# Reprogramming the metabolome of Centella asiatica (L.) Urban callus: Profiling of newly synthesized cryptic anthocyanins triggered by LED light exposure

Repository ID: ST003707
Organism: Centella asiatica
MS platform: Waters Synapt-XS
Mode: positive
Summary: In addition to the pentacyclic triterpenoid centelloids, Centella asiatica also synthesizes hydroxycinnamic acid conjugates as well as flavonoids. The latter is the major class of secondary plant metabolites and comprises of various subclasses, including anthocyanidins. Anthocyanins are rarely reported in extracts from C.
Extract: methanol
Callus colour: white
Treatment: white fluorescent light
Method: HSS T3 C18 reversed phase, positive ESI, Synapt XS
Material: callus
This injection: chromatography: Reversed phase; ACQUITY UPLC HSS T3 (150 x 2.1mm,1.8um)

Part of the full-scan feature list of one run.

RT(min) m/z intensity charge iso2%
0.77 662.783 2.9e2 - -
0.77 227.132 2.8e2 - -
0.77 570.940 2.7e2 - -
0.78 122.934 7.7e2 - -
0.78 326.910 6.2e2 - -
0.78 360.860 5.2e2 - -
0.78 374.836 5.2e2 - -
0.78 444.827 4.6e2 - -
0.78 260.917 4.5e2 - -
0.78 486.980 4.3e2 - -
0.78 246.200 4.2e2 - -
0.78 600.751 3.5e2 - -
0.78 594.782 3.1e2 - -
0.78 387.216 3.0e2 - -
0.78 616.732 2.9e2 - -
0.78 512.830 2.6e2 - -
0.78 502.954 2.3e2 - -
0.78 678.754 2.3e2 - -
0.78 516.784 5.4e2 - -
0.78 448.790 5.3e2 - -
0.78 380.806 4.7e2 - -
0.78 180.919 4.4e2 - -
0.78 332.883 2.9e2 - -
0.78 447.154 2.7e2 - -
0.78 668.747 2.7e2 - -
0.78 349.028 2.6e2 - -
0.78 534.764 2.3e2 - -
0.79 348.851 8.1e2 - -
0.79 296.836 6.5e2 - -
0.79 448.797 6.2e2 - -
0.79 432.820 5.4e2 - -
0.79 192.926 2.7e2 - -
0.79 450.796 2.7e2 - -
0.79 610.767 2.6e2 - -
0.79 158.934 2.4e2 - -
0.79 458.802 4.8e2 - -
0.79 450.789 3.3e2 - -
0.79 196.062 3.2e2 - -
0.79 464.772 2.8e2 - -
0.79 175.156 2.5e2 - -
0.79 434.813 2.4e2 - -
0.80 306.972 7.1e2 - -
0.80 390.936 3.9e2 - -
0.80 208.989 3.8e2 - -
0.80 358.988 3.0e2 - -
0.81 181.974 7.7e2 - -
0.81 296.944 2.9e2 - -
0.81 280.968 2.8e2 - -
0.81 193.012 2.4e2 - -
0.81 391.067 6.6e2 - -
0.81 407.042 6.0e2 - -
0.81 252.033 3.6e2 - -
0.81 408.030 2.9e2 - -
0.82 208.014 4.2e2 - -
0.82 151.059 3.6e2 - -
0.82 286.977 3.6e2 - -
0.82 296.087 3.5e2 - -
0.82 198.101 7.5e2 - -
0.82 309.080 5.5e2 - -
0.82 457.156 3.1e2 - -
0.82 215.034 5.6e2 - -
0.82 258.129 5.6e2 - -
0.82 130.059 4.8e2 - -
0.82 279.069 4.5e2 - -
0.82 651.293 3.0e2 - -
0.83 184.087 4.2e2 - -
0.83 244.098 3.4e2 - -
0.83 652.298 3.0e2 - -
0.83 340.147 2.5e2 - -
0.83 644.131 2.5e2 - -
0.83 252.991 2.4e2 - -
0.83 307.066 3.8e2 - -
0.83 594.270 3.4e2 - -
0.83 652.275 3.0e2 - -
0.84 608.288 3.2e2 - -
0.84 209.120 5.7e2 - -
0.84 381.155 2.8e2 - -
0.84 173.106 6.1e2 - -
0.84 221.046 2.7e2 - -
0.85 528.204 3.0e2 - -
0.85 258.164 6.7e2 - -
0.85 388.209 4.7e2 - -
0.85 162.089 4.3e2 - -
0.85 272.105 3.0e2 - -
0.85 381.168 2.9e2 - -
0.85 259.097 2.4e2 - -
0.85 464.174 2.4e2 - -
0.85 163.071 3.3e2 - -
0.85 253.087 2.8e2 - -
0.85 259.101 2.7e2 - -
0.86 504.230 6.5e2 1 -
0.86 867.324 4.1e2 1 22
0.86 307.126 3.0e2 - -
0.86 477.226 5.6e2 - -
0.86 343.154 4.7e2 1 -
0.86 689.261 4.4e2 - -
0.86 689.248 3.3e2 - -
0.86 867.285 2.8e2 - -
0.86 684.308 2.8e2 - -
0.87 405.209 6.9e2 - -
